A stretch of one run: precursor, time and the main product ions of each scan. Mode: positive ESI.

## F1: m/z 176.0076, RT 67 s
97.9943 (14), 101.0016 (8), 107.0005 (12), 108.9941 (10), 116.0052 (100), 117.0047 (9), 125.0112 (21), 134.9781 (3), 137.0019 (23), 146.0086 (66), 147.0038 (14), 148.0016 (3)

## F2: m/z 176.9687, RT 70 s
101.0031 (11), 106.9987 (25), 107.9913 (7), 108.9937 (4), 109.9903 (6), 116.0048 (100), 117.0000 (12), 125.0116 (25), 126.0100 (8), 137.0011 (14), 137.9996 (7), 140.0102 (9), 146.0062 (52), 147.0036 (11)

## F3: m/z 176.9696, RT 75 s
97.9935 (12), 99.9888 (7), 101.0043 (42), 107.0003 (21), 107.9968 (9), 108.9960 (9), 109.9916 (8), 116.0055 (100), 117.0007 (26), 118.0011 (12), 125.0104 (25), 126.0102 (7), 137.0022 (24), 138.0001 (6), 146.0061 (70), 147.0054 (9)

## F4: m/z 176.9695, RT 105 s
97.9953 (17), 98.9928 (10), 101.0031 (33), 107.0003 (12), 116.0051 (100), 117.0050 (6), 117.9999 (5), 125.0101 (25), 126.0093 (12), 137.0025 (11), 138.9936 (5), 146.0088 (34), 147.0025 (15)

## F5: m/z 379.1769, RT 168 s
132.9570 (4), 137.0417 (6), 149.0950 (7), 163.1098 (7), 165.0881 (5), 172.0155 (6), 185.1150 (100), 197.0649 (4), 197.0997 (8), 217.0530 (18), 219.0997 (5), 235.0628 (17), 236.0683 (4), 345.1723 (5), 359.1547 (6), 364.2002 (6), 377.1630 (4), 379.1772 (9)

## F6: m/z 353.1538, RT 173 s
98.0070 (3), 123.0801 (6), 140.0529 (100), 141.0566 (7), 142.0496 (8), 151.0732 (5), 155.0654 (3), 169.0915 (4), 185.1142 (11), 275.0844 (6), 335.1433 (6), 353.1536 (87)

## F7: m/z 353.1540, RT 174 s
95.0487 (4), 98.0057 (8), 99.0136 (4), 99.0440 (7), 123.0792 (8), 125.0281 (3), 140.0528 (100), 141.0563 (10), 142.0487 (4), 151.0770 (4), 185.1153 (7), 257.1276 (8), 275.0824 (5), 335.1430 (6), 336.1449 (3), 353.1534 (95)

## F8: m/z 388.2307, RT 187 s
105.0679 (7), 107.0846 (6), 117.0735 (8), 129.0720 (8), 131.0460 (5), 131.0905 (4), 135.0802 (8), 140.0529 (4), 143.0864 (4), 152.0518 (9), 157.1022 (5), 168.0826 (7), 206.1077 (10), 290.1598 (6), 309.2103 (5), 356.2006 (10), 356.2574 (4), 357.1702 (4), 372.2377 (8), 386.2166 (14), 388.2299 (100)

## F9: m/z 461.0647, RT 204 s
98.0063 (8), 126.0345 (6), 138.0454 (5), 140.0524 (100), 141.0547 (15), 157.0788 (13), 235.0851 (5), 253.0989 (8), 254.1093 (7), 441.0589 (7), 459.0652 (27), 461.0653 (32)

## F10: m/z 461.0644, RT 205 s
140.0527 (100), 141.0551 (11), 142.0484 (4), 157.0788 (13), 235.0904 (8), 253.1012 (42), 254.1058 (8), 423.0908 (7), 425.0844 (4), 459.0691 (18), 461.0645 (32)

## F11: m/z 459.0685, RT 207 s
98.0059 (4), 140.0533 (100), 141.0557 (8), 157.0797 (5), 235.0909 (6), 253.1013 (27), 254.1058 (3), 423.0915 (6), 425.0872 (4), 459.0686 (23)

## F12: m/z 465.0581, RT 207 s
98.0063 (5), 112.0189 (4), 126.0328 (4), 140.0525 (100), 141.0553 (16), 142.0474 (22), 157.0813 (6), 235.0907 (9), 236.0895 (4), 253.1015 (35), 254.1028 (14), 255.1003 (4), 355.1083 (3), 391.0695 (5), 425.0838 (8), 426.0869 (4), 428.0555 (4), 429.0691 (4), 445.0498 (4), 462.0649 (19), 463.0623 (40), 465.0577 (16)

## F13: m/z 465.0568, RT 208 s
99.0155 (5), 112.0214 (7), 125.0290 (6), 140.0522 (100), 141.0560 (24), 142.0475 (28), 157.0788 (14), 168.0413 (8), 235.0899 (14), 237.0771 (4), 253.0999 (56), 254.1000 (9), 255.1027 (6), 425.0870 (6), 426.0972 (5), 427.0853 (12), 429.0777 (11), 462.0694 (9), 463.0616 (50), 463.2611 (5), 465.0558 (16)

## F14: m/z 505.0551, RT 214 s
98.0045 (5), 123.0465 (4), 139.0431 (5), 140.0524 (100), 141.0584 (7), 157.0774 (6), 181.0400 (6), 183.0574 (7), 209.0777 (5), 249.1011 (4), 253.1033 (6), 268.0041 (15), 270.0019 (15), 407.0502 (7), 409.0540 (5), 425.0678 (5), 426.0703 (5), 427.0585 (4), 429.0553 (5), 469.0802 (5), 487.0384 (10), 505.0566 (59)

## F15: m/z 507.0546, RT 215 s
98.0066 (7), 99.0046 (4), 123.0442 (5), 140.0528 (100), 141.0561 (13), 142.0521 (4), 158.0793 (4), 268.0034 (9), 269.0092 (5), 270.0042 (7), 271.0055 (5), 272.0017 (7), 407.0565 (5), 409.0476 (11), 410.0528 (7), 427.0645 (6), 487.0315 (11), 505.0527 (36), 507.0518 (39)

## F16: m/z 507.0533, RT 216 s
122.9812 (6), 140.0531 (100), 141.0558 (6), 142.0533 (8), 157.0813 (6), 209.0734 (5), 237.1019 (7), 253.0028 (6), 253.0996 (11), 268.0044 (6), 270.0030 (14), 354.0622 (4), 409.0614 (7), 425.0587 (5), 427.0604 (9), 491.0360 (4), 505.0576 (37), 507.0520 (58)

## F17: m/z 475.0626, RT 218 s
98.0065 (4), 125.0299 (4), 126.0385 (5), 140.0529 (100), 141.0556 (11), 142.0497 (5), 157.0780 (9), 158.0850 (4), 235.0906 (11), 253.1006 (40), 254.1014 (10), 439.0853 (4), 441.0793 (3), 475.0621 (38)

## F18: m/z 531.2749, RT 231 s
119.0858 (100), 120.0897 (9), 129.0541 (3), 133.0650 (15), 135.0807 (4), 261.1122 (4), 263.1274 (19), 264.1322 (5), 307.1180 (3), 397.2030 (7), 411.1798 (3), 531.2744 (22)

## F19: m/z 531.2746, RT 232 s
107.0864 (4), 111.0447 (4), 119.0862 (100), 120.0888 (17), 133.0651 (15), 135.0801 (7), 157.1013 (4), 235.1521 (5), 243.1013 (4), 263.1277 (19), 307.1209 (4), 397.2001 (5), 531.2725 (15)

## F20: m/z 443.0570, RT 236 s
98.0056 (9), 112.0204 (7), 124.9712 (4), 125.0273 (8), 139.0327 (4), 140.0532 (100), 141.0544 (9), 142.0494 (9), 143.0525 (4), 157.0807 (11), 183.0553 (7), 252.9972 (7), 254.9994 (6), 352.0634 (5), 405.0769 (6), 407.0788 (5), 409.0636 (5), 423.0528 (4), 425.0497 (7), 427.0569 (9), 441.0548 (8), 443.0522 (18)

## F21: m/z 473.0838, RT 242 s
126.0374 (18), 129.0708 (5), 140.0531 (100), 141.0591 (24), 142.0614 (11), 157.0786 (84), 158.0843 (5), 168.0530 (4), 170.9522 (5), 193.0414 (5), 235.0866 (7), 236.0956 (15), 253.1004 (11), 254.1082 (58), 256.1227 (5), 283.1119 (5), 473.0830 (9)

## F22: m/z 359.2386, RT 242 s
119.0848 (5), 143.0864 (4), 173.1318 (5), 175.1149 (4), 281.1693 (8), 357.2040 (15), 359.2430 (100)

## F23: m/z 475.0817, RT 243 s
98.0341 (4), 125.0305 (3), 126.0366 (12), 140.0529 (100), 141.0583 (12), 142.0483 (8), 157.0805 (50), 158.0818 (6), 159.0775 (4), 169.0180 (3), 187.0278 (5), 193.0459 (5), 235.0929 (6), 236.0958 (4), 252.9934 (3), 253.1006 (16), 254.1082 (35), 254.1432 (4), 255.1114 (4), 441.0543 (5), 473.0890 (7), 475.0798 (8)

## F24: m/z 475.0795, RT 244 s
98.0057 (6), 98.0366 (9), 126.0376 (20), 140.0529 (100), 141.0603 (24), 142.0452 (11), 157.0795 (50), 158.0796 (8), 187.0263 (18), 235.0886 (5), 236.0969 (5), 247.0327 (10), 253.1001 (7), 254.1066 (51), 255.1103 (7), 256.1054 (6), 265.1003 (6), 283.1047 (6), 303.1207 (6), 321.1346 (11), 473.0788 (10), 475.0735 (7)

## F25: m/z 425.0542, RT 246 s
105.0338 (18), 113.0145 (25), 115.0546 (6), 116.0601 (10), 124.9734 (5), 140.0528 (84), 141.0096 (29), 141.0568 (7), 151.0305 (23), 153.0294 (8), 157.0799 (10), 187.0087 (12), 189.0049 (5), 250.9779 (45), 251.9818 (8), 252.9762 (45), 253.9807 (6), 407.0511 (100), 408.0502 (18), 409.0490 (84), 410.0500 (12), 411.0467 (8)

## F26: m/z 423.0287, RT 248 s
98.0049 (3), 105.0326 (13), 113.0155 (15), 116.0610 (4), 122.9766 (9), 125.0277 (3), 140.0529 (61), 141.0096 (22), 141.0545 (5), 151.0301 (13), 152.0387 (6), 157.0785 (7), 187.0074 (17), 215.0029 (4), 250.9794 (44), 251.9799 (3), 252.9755 (8), 371.0740 (3), 407.0518 (100), 408.0558 (14), 409.0472 (17)

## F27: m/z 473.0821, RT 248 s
98.0372 (7), 105.0682 (4), 126.0366 (16), 140.0526 (100), 141.0591 (14), 142.0484 (8), 157.0790 (44), 158.0795 (4), 168.0487 (4), 235.0877 (4), 236.0984 (14), 253.1010 (10), 254.1095 (38), 255.1091 (6), 256.1062 (4), 407.1029 (4), 443.0518 (5), 473.0807 (11)

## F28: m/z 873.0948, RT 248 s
411.0671 (100), 412.0695 (17), 413.0642 (49), 414.0674 (23), 437.1909 (24), 438.1972 (4), 447.0443 (93), 448.0493 (15), 449.0429 (91), 450.0438 (23), 451.0364 (15), 452.0508 (7), 453.1639 (8), 873.0971 (6)

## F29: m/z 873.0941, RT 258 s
140.0548 (4), 279.1173 (7), 301.1009 (3), 393.0566 (3), 411.0668 (90), 412.0726 (15), 413.0627 (46), 414.0673 (19), 415.0630 (5), 445.1956 (4), 447.0446 (100), 448.0453 (28), 448.1142 (4), 449.0428 (92), 450.0431 (20), 451.0374 (17), 452.0407 (6), 453.0324 (4)

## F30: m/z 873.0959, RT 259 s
140.0468 (6), 315.1918 (11), 411.0677 (86), 412.0690 (35), 413.0663 (58), 414.0681 (10), 415.0661 (8), 446.2325 (7), 447.0440 (100), 448.0468 (19), 449.0417 (95), 450.0388 (27), 451.0370 (30)

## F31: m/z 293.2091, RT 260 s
109.0704 (5), 129.0673 (10), 141.0701 (5), 141.0984 (5), 157.1005 (8), 159.1194 (8), 169.0947 (5), 171.1173 (10), 174.1006 (5), 181.1002 (9), 183.1168 (5), 185.1365 (5), 193.0833 (11), 201.1281 (5), 202.1750 (7), 255.1743 (11), 273.1836 (9), 276.2079 (6), 293.2083 (100)

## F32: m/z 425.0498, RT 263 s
98.0048 (5), 105.0338 (11), 113.0147 (22), 115.0548 (8), 122.9740 (8), 140.0523 (100), 141.0096 (19), 143.0092 (6), 151.0312 (6), 153.0228 (8), 157.0790 (14), 179.0295 (11), 187.0076 (12), 189.0046 (5), 215.0040 (9), 221.0730 (6), 250.9793 (25), 252.9802 (19), 407.0526 (54), 408.0536 (12), 409.0492 (67), 410.0541 (17)

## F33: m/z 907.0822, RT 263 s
140.0536 (13), 163.0403 (5), 177.0470 (6), 179.0649 (5), 220.0674 (6), 233.0393 (5), 248.0606 (15), 261.0667 (13), 287.0765 (8), 301.1007 (4), 329.1278 (12), 375.0967 (9), 411.0543 (5), 427.0619 (15), 429.0609 (8), 448.0338 (4), 463.0390 (61), 464.0407 (19), 465.0369 (100), 466.0423 (22), 467.0331 (33), 468.0365 (10)

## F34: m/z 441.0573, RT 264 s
105.0324 (5), 113.0147 (7), 122.9757 (3), 125.0288 (5), 140.0531 (100), 141.0098 (7), 141.0549 (9), 151.0308 (5), 157.0794 (16), 187.0078 (4), 221.0748 (41), 222.0784 (5), 250.9797 (9), 252.9767 (10), 407.0523 (26), 408.0537 (4), 409.0491 (25), 441.0587 (4)

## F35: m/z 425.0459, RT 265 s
98.0051 (11), 105.0332 (18), 113.0157 (12), 122.9770 (12), 124.9749 (5), 140.0520 (100), 141.0087 (14), 141.0576 (10), 151.0296 (13), 157.0772 (23), 187.0085 (9), 189.0060 (6), 193.0794 (9), 215.0004 (8), 250.9814 (29), 252.9729 (23), 407.0505 (67), 408.0505 (12), 409.0493 (53), 410.0487 (15), 423.0435 (6)

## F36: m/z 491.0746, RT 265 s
140.0530 (100), 141.0558 (10), 142.0469 (4), 157.0779 (7), 235.0911 (12), 236.0943 (4), 253.1007 (66), 254.1036 (10), 299.1041 (3), 408.0606 (3), 410.0551 (3), 489.0789 (5), 491.0808 (5)

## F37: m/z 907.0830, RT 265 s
177.0455 (8), 220.0595 (6), 233.0741 (7), 248.0567 (14), 261.0654 (9), 271.0826 (6), 287.0812 (11), 301.0977 (7), 329.1331 (11), 341.1635 (6), 383.0570 (9), 411.0584 (9), 427.0598 (18), 428.0629 (6), 429.0553 (13), 447.0244 (6), 463.0388 (86), 464.0396 (32), 465.0361 (100), 466.0375 (12), 467.0306 (53), 468.0345 (9)

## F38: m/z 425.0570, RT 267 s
105.0327 (9), 113.0137 (19), 122.9783 (12), 124.9740 (7), 140.0523 (100), 141.0110 (11), 141.0526 (9), 142.0501 (8), 151.0300 (16), 157.0776 (21), 183.0576 (7), 187.0052 (10), 189.0065 (6), 249.1927 (10), 250.9783 (23), 252.9737 (14), 407.0511 (53), 408.0534 (6), 409.0515 (28), 410.0559 (7), 411.0418 (6), 425.0596 (29)

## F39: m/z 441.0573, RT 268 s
98.0053 (14), 113.0140 (6), 116.0605 (6), 125.0307 (12), 136.0751 (7), 140.0535 (100), 141.0581 (14), 146.9780 (6), 157.0792 (17), 183.0583 (8), 221.0735 (46), 250.9838 (9), 252.9797 (15), 254.9720 (6), 387.0797 (8), 407.0516 (27), 408.0585 (6), 409.0486 (27), 421.0309 (8), 423.0281 (6), 425.0356 (7), 441.0577 (16)

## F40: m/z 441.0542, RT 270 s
98.0062 (8), 124.0225 (3), 125.0298 (4), 140.0533 (100), 141.0558 (13), 142.0492 (7), 157.0792 (11), 187.0049 (3), 221.0738 (11), 407.0477 (10), 409.0482 (10), 421.0306 (16), 422.0318 (5), 423.0287 (34), 424.0283 (8), 425.0270 (9)

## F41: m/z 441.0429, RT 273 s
98.0055 (4), 125.0292 (4), 140.0529 (100), 141.0543 (8), 157.0784 (5), 221.0749 (5), 407.0496 (6), 409.0475 (9), 421.0314 (26), 422.0335 (7), 423.0269 (35), 424.0296 (5), 425.0241 (11), 441.0454 (3)

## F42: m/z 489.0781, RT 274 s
98.0050 (6), 126.0364 (3), 140.0530 (100), 141.0564 (10), 142.0491 (3), 157.0793 (11), 235.0910 (21), 253.1016 (53), 254.1027 (11), 489.0738 (4)

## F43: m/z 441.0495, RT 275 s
98.0062 (6), 112.0208 (6), 125.0272 (7), 140.0530 (100), 141.0547 (11), 142.0478 (10), 152.0160 (6), 157.0802 (15), 164.0498 (6), 187.0077 (7), 221.0740 (26), 250.9747 (7), 252.9778 (10), 407.0532 (20), 409.0521 (8), 421.0343 (21), 422.0332 (9), 423.0263 (23), 424.0292 (17), 425.0252 (12), 439.0371 (6), 441.0490 (13)

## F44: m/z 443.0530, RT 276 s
98.0060 (7), 105.0343 (12), 113.0136 (11), 138.0355 (11), 140.0526 (100), 141.0544 (9), 142.0467 (11), 152.0185 (8), 157.0793 (21), 187.0089 (6), 189.0064 (10), 221.0741 (34), 222.0800 (8), 250.9818 (8), 252.9783 (6), 407.0568 (14), 408.0613 (6), 409.0482 (23), 411.0471 (10), 423.0313 (11), 424.0305 (6), 425.0231 (8)

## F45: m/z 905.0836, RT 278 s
140.0525 (14), 178.0516 (5), 179.0608 (9), 231.0546 (5), 233.0677 (5), 261.0682 (7), 301.0959 (6), 329.1322 (5), 383.0583 (5), 409.0547 (8), 411.0514 (6), 425.0386 (5), 427.0612 (9), 429.0638 (6), 431.0552 (6), 433.0160 (5), 463.0386 (100), 464.0409 (23), 465.0350 (78), 466.0393 (20), 467.0312 (17), 468.0429 (8)

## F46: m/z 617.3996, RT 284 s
116.9927 (10), 131.0043 (4), 159.0390 (6), 165.0514 (3), 173.0543 (9), 174.0592 (3), 187.0664 (6), 216.1105 (5), 231.0952 (5), 232.0980 (5), 245.1128 (10), 291.1942 (6), 309.2042 (7), 313.1800 (17), 314.1826 (8), 329.1694 (4), 331.1465 (3), 331.1853 (100), 332.1889 (27), 333.1945 (7)

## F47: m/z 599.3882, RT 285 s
121.0627 (10), 263.1601 (3), 291.1917 (5), 309.2042 (100), 310.2072 (79), 311.2087 (21), 312.2072 (4), 313.1747 (27), 314.1767 (6), 331.1873 (5)

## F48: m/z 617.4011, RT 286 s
145.0246 (4), 159.0400 (4), 165.0531 (5), 173.0522 (7), 187.0745 (3), 215.0997 (4), 216.1122 (7), 231.0944 (4), 233.1115 (4), 245.1144 (14), 257.1143 (7), 291.1920 (4), 309.2034 (4), 313.1779 (13), 314.1835 (3), 329.1650 (4), 331.1405 (5), 331.1867 (100), 332.1918 (17), 333.1806 (5), 335.2308 (4), 351.1457 (4)

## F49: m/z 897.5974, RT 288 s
239.0950 (42), 240.0998 (7), 257.1064 (95), 258.1089 (16), 273.1002 (9), 275.1174 (91), 276.1195 (15), 287.1159 (10), 307.1586 (27), 308.1600 (9), 325.1693 (100), 326.1724 (16), 341.1652 (7), 343.1797 (85), 344.1845 (12), 439.2370 (26), 440.2410 (9), 507.2990 (38), 508.3027 (13), 575.3651 (12), 611.3823 (93), 612.3877 (38)

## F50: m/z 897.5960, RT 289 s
239.0949 (37), 240.0998 (8), 257.1053 (85), 258.1084 (9), 269.1068 (12), 275.1164 (74), 276.1190 (9), 287.1182 (9), 307.1576 (32), 325.1683 (100), 326.1714 (16), 343.1791 (77), 344.1809 (10), 361.1920 (8), 439.2354 (17), 440.2362 (9), 507.2992 (30), 508.3010 (11), 575.3615 (12), 611.3816 (76), 612.3846 (29), 613.3837 (9)

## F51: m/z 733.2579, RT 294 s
140.0588 (4), 149.0927 (9), 235.1316 (8), 236.1435 (4), 291.1902 (5), 307.1965 (6), 309.2031 (51), 310.2080 (16), 376.1053 (4), 411.0676 (53), 412.0687 (10), 413.0675 (28), 414.0658 (8), 415.0592 (10), 445.2333 (4), 447.0449 (100), 448.0502 (25), 449.0410 (99), 450.0429 (23), 451.0390 (17), 463.0415 (5), 465.0358 (6)

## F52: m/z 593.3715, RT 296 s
149.0935 (15), 166.0969 (3), 207.0995 (10), 235.1309 (17), 291.1902 (4), 309.2038 (100), 310.2073 (16), 343.1773 (3)

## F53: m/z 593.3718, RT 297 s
149.0939 (4), 207.0996 (45), 208.1033 (3), 235.1299 (7), 309.2046 (100), 310.2079 (11)

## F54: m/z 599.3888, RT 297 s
121.0657 (5), 140.0519 (3), 150.0989 (8), 207.0993 (100), 208.1029 (46), 209.1062 (12), 235.1326 (7), 236.1346 (3), 246.1551 (5), 291.1932 (59), 292.1966 (14), 309.2046 (85), 310.2078 (87), 311.2094 (28), 313.1739 (34), 314.1811 (7), 315.1937 (7), 329.1658 (6), 333.2031 (4), 349.1744 (4)

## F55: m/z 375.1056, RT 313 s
105.0697 (4), 117.0687 (4), 119.0858 (40), 127.0271 (6), 129.0691 (5), 130.0791 (8), 140.0522 (19), 145.0973 (5), 147.0802 (34), 148.0844 (8), 148.9954 (4), 155.0614 (16), 157.0583 (12), 181.0383 (4), 183.0561 (9), 219.0337 (100), 220.0382 (15), 221.0294 (60), 222.0379 (6), 238.0543 (5), 340.2115 (4), 375.1057 (39)

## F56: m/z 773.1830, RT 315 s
285.1007 (5), 357.2003 (4), 361.1098 (16), 363.1162 (4), 396.8353 (5), 397.0882 (100), 398.0923 (18), 399.0841 (70), 400.0873 (17), 401.0886 (4), 465.0420 (4)

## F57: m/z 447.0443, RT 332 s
188.0535 (46), 413.0582 (56), 413.1010 (100), 415.1090 (35), 427.3037 (35), 428.3105 (33), 447.0456 (39)

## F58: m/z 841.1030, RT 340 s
140.0529 (5), 263.1195 (6), 285.1038 (9), 395.0731 (79), 396.0749 (22), 397.0693 (60), 398.0696 (16), 399.0665 (11), 431.0492 (100), 432.0513 (21), 433.0469 (92), 434.0478 (15), 435.0424 (23)

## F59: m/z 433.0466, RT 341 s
140.0532 (8), 263.1227 (8), 285.1010 (7), 395.0711 (100), 395.1335 (5), 396.0738 (25), 397.0686 (87), 398.0711 (23), 399.0674 (18), 431.0454 (9), 433.0457 (17)

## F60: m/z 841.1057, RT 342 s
140.0519 (3), 263.1223 (7), 285.1031 (8), 395.0729 (100), 396.0768 (20), 397.0698 (64), 398.0728 (15), 399.0651 (12), 431.0502 (90), 432.0522 (17), 433.0464 (88), 434.0511 (14), 435.0437 (20), 436.0448 (4)

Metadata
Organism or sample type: Cyanobacteria
Mass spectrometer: maXis
Project: Cyanobacteria Plate 32 33 34
Tags: cyanobacterial extracts
